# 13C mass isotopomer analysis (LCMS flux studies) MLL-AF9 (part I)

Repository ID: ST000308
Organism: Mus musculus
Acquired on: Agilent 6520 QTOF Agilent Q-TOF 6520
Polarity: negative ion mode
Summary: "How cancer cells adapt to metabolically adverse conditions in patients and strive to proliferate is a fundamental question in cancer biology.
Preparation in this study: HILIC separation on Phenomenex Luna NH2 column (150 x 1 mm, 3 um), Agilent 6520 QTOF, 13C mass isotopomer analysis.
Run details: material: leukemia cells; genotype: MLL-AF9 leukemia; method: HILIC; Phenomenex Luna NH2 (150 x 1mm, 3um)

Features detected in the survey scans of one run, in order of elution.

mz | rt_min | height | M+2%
690.590 | 2.16 | 2.4e3 | -
781.565 | 2.16 | 1.4e3 | -
714.585 | 2.16 | 1.2e3 | -
704.577 | 2.18 | 2.3e3 | -
436.324 | 2.18 | 2.1e3 | -
705.994 | 2.18 | 1.6e3 | -
709.512 | 2.19 | 3.8e3 | -
694.642 | 2.19 | 3.2e3 | -
211.132 | 2.19 | 2.3e3 | -
736.577 | 2.19 | 2.0e3 | -
769.555 | 2.19 | 1.4e3 | -
710.615 | 2.21 | 5.3e3 | -
437.311 | 2.21 | 4.6e3 | -
645.578 | 2.21 | 4.1e3 | -
664.554 | 2.21 | 3.8e3 | -
675.542 | 2.21 | 1.8e3 | -
831.596 | 2.21 | 1.6e3 | -
714.601 | 2.21 | 1.4e3 | -
855.972 | 2.21 | 1.4e3 | -
710.626 | 2.23 | 5.6e3 | -
689.564 | 2.23 | 4.9e3 | -
691.560 | 2.23 | 4.1e3 | -
459.365 | 2.23 | 3.9e3 | -
392.829 | 2.23 | 3.1e3 | -
756.550 | 2.23 | 2.0e3 | -
851.676 | 2.23 | 1.6e3 | -
741.336 | 2.23 | 1.6e3 | -
715.430 | 2.23 | 1.4e3 | -
718.588 | 2.23 | 1.4e3 | -
847.660 | 2.24 | 3.7e3 | -
615.523 | 2.24 | 3.6e3 | -
422.794 | 2.24 | 3.2e3 | -
640.579 | 2.24 | 3.0e3 | -
749.590 | 2.24 | 2.6e3 | -
452.167 | 2.24 | 2.3e3 | -
713.583 | 2.24 | 2.0e3 | -
739.551 | 2.24 | 2.0e3 | -
799.557 | 2.24 | 1.2e3 | -
753.555 | 2.26 | 4.7e3 | 72
614.556 | 2.26 | 4.4e3 | -
737.552 | 2.26 | 3.0e3 | -
827.573 | 2.26 | 3.0e3 | -
727.991 | 2.26 | 2.2e3 | -
731.575 | 2.26 | 1.9e3 | -
982.992 | 2.26 | 1.8e3 | -
471.109 | 2.26 | 1.6e3 | -
695.176 | 2.28 | 4.4e3 | 63
617.492 | 2.28 | 4.3e3 | 37
390.829 | 2.28 | 4.3e3 | -
388.830 | 2.28 | 4.1e3 | -
424.790 | 2.28 | 3.8e3 | -
383.064 | 2.28 | 3.2e3 | 84
673.590 | 2.28 | 3.2e3 | -
426.787 | 2.28 | 3.1e3 | -
392.824 | 2.28 | 3.1e3 | -
712.609 | 2.28 | 3.1e3 | -
698.606 | 2.28 | 2.6e3 | -
696.616 | 2.28 | 2.6e3 | -
589.169 | 2.28 | 2.5e3 | -
577.122 | 2.28 | 2.3e3 | -
639.207 | 2.28 | 2.3e3 | -
468.157 | 2.28 | 2.0e3 | -
717.581 | 2.28 | 2.0e3 | -
313.083 | 2.28 | 1.9e3 | -
829.566 | 2.28 | 1.8e3 | -
386.831 | 2.28 | 1.8e3 | -
659.195 | 2.29 | 4.8e3 | -
553.192 | 2.29 | 1.5e3 | -
128.034 | 2.29 | 1.4e3 | -
221.153 | 2.29 | 1.3e3 | -
649.455 | 2.31 | 5.4e3 | -
369.240 | 2.31 | 4.4e3 | -
211.079 | 2.31 | 3.6e3 | -
539.142 | 2.31 | 3.2e3 | -
455.330 | 2.31 | 3.2e3 | -
714.188 | 2.31 | 2.7e3 | -
273.153 | 2.31 | 2.6e3 | -
773.152 | 2.31 | 2.1e3 | -
306.154 | 2.31 | 1.9e3 | -
653.093 | 2.31 | 1.6e3 | -
572.319 | 2.33 | 5.0e3 | -
513.317 | 2.33 | 4.9e3 | -
281.248 | 2.33 | 4.1e3 | -
121.036 | 2.33 | 3.7e3 | -
600.332 | 2.33 | 3.7e3 | -
605.325 | 2.33 | 2.7e3 | -
598.338 | 2.33 | 2.6e3 | -
349.079 | 2.33 | 2.4e3 | -
326.035 | 2.33 | 2.3e3 | -
93.034 | 2.33 | 1.7e3 | -
264.158 | 2.33 | 1.5e3 | -
372.157 | 2.33 | 1.3e3 | -
628.364 | 2.34 | 4.1e3 | -
224.068 | 2.34 | 4.1e3 | -
1037.668 | 2.34 | 3.9e3 | -
538.349 | 2.34 | 3.8e3 | -
515.312 | 2.34 | 3.7e3 | -
713.183 | 2.34 | 3.4e3 | -
844.947 | 2.34 | 3.2e3 | -
608.387 | 2.34 | 3.0e3 | -
